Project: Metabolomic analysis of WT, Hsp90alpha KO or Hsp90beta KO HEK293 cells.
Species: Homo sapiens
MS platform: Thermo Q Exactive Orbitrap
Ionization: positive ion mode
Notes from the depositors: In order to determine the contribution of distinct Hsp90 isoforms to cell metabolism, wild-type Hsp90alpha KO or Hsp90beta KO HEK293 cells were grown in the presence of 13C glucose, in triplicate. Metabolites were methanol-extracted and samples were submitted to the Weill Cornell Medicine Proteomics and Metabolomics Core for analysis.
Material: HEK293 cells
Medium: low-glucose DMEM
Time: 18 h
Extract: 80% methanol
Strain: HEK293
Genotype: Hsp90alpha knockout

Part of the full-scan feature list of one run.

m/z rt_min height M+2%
551.985 14.42 3.6e4 -
524.973 14.42 3.2e4 -
552.988 14.44 2.0e5 -
206.077 14.44 1.3e5 -
524.045 14.44 8.6e4 -
550.981 14.44 5.8e4 -
144.102 14.44 4.9e4 -
97.026 14.44 4.8e4 -
126.091 14.44 3.7e4 -
990.921 14.44 3.3e4 -
554.987 14.44 3.0e4 -
260.001 14.44 2.9e4 -
241.049 14.46 2.5e5 -
488.989 14.46 2.5e5 -
990.986 14.46 1.4e5 -
140.002 14.46 1.4e5 -
563.949 14.46 1.3e5 27
568.966 14.46 1.1e5 -
528.988 14.46 1.1e5 -
200.023 14.46 1.1e5 -
985.970 14.46 7.3e4 49
599.979 14.46 7.1e4 -
97.028 14.46 4.8e4 -
102.045 14.46 4.6e4 -
995.939 14.46 4.1e4 -
988.979 14.46 3.9e4 -
170.081 14.46 3.4e4 -
102.043 14.46 3.2e4 -
604.921 14.46 2.9e4 -
511.975 14.48 3.4e5 -
547.971 14.48 2.3e5 24
523.971 14.48 1.3e5 -
617.120 14.48 7.2e4 -
995.999 14.48 4.6e4 -
525.977 14.48 3.0e4 -
566.959 14.48 2.9e4 -
513.980 14.48 2.9e4 -
612.104 14.50 9.3e4 29
508.964 14.50 8.7e4 -
519.029 14.50 7.4e4 -
